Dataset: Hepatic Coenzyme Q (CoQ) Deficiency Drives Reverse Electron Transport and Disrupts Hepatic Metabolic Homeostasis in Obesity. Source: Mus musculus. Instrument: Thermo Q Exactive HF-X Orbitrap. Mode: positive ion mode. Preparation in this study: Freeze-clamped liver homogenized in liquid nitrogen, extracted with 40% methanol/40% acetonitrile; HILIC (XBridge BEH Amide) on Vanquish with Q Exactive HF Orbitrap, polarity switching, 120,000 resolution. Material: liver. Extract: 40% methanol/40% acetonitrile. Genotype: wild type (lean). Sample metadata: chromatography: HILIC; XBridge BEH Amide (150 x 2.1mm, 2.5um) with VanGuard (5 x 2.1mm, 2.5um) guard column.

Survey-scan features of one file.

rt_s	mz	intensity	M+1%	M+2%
600	225.208	3.5e5	-	-
602	206.056	2.2e6	5	1
602	262.051	2.2e6	5	3
602	233.915	1.5e6	-	-
602	235.913	1.3e6	5	22
602	286.087	2.5e5	11	-
603	184.074	2.4e7	5	1
605	127.039	1.1e6	5	-
605	225.016	7.4e5	7	-
605	261.037	7.2e5	-	-
605	243.027	6.8e5	7	-
605	283.019	5.7e5	7	-
605	98.985	4.1e5	-	-
605	207.006	2.9e5	-	-
605	278.064	2.5e5	-	-
623	233.150	4.4e5	10	-
652	399.145	8.8e5	17	5
666	128.954	8.6e5	-	-
670	173.079	1.0e6	-	-
717	203.151	7.1e5	8	-
749	151.097	1.6e6	-	-
754	242.642	5.9e5	25	-
758	115.087	9.7e5	5	-
759	116.071	2.4e6	5	-
759	133.097	1.9e6	5	1
770	133.086	4.9e5	-	-
771	114.092	3.7e6	-	-
771	156.077	3.4e6	6	1
771	175.119	2.5e6	6	-
771	110.072	7.5e5	5	-
771	74.097	2.9e5	-	-
793	246.182	1.0e7	12	-
795	123.595	2.4e5	-	-
796	114.092	3.6e6	-	-
813	147.113	3.7e6	6	-
813	130.087	2.5e6	6	-
813	161.129	1.2e6	6	-
813	84.082	5.5e5	6	-
813	144.102	4.3e5	5	-
813	169.095	3.3e5	7	-
813	129.103	2.5e5	-	-
826	191.139	3.8e5	8	-
845	292.202	5.4e5	16	-
889	189.160	8.8e5	8	-
919	97.992	4.4e5	-	-
925	181.029	3.4e6	6	1
925	158.013	2.2e6	4	-
925	161.129	9.6e5	6	-
925	180.979	4.6e5	4	-
927	140.002	9.6e6	4	1
927	98.976	2.2e6	2	-
930	200.023	1.7e6	6	1
930	158.997	3.8e5	5	-
930	177.007	3.1e5	-	-
931	144.982	8.6e6	-	-
931	122.082	9.0e5	4	-
933	74.097	3.1e5	-	-
953	281.049	4.1e5	-	-
986	239.002	1.6e6	3	-
986	123.056	2.8e5	-	-
998	88.076	8.7e5	-	-
998	252.163	4.8e5	22	-
1035	100.113	4.9e5	-	-
1063	205.086	2.9e5	12	-
1067	171.149	1.2e6	-	-
1067	371.316	2.5e5	23	-
1067	391.285	2.2e5	29	-
1075	137.108	3.1e5	-	-
1148	233.915	1.3e6	-	-
1148	186.009	9.4e5	-	-
1148	188.007	4.2e5	-	-
1148	254.071	2.4e5	12	-
1152	173.079	1.6e6	-	-
1152	235.913	1.2e6	-	-
1152	274.941	3.3e5	8	84
1152	179.035	3.0e5	-	-
1152	237.911	2.4e5	-	-
1154	133.086	6.2e5	-	-
1171	130.159	3.9e5	8	-
1216	178.123	1.2e6	12	1
1288	129.102	3.3e5	5	-
1291	140.002	7.3e6	-	-
1291	104.993	4.2e5	-	-
1302	267.968	4.1e5	6	87
1304	179.035	3.2e6	4	41
1304	297.202	5.0e5	12	-
1304	253.176	2.3e5	12	-
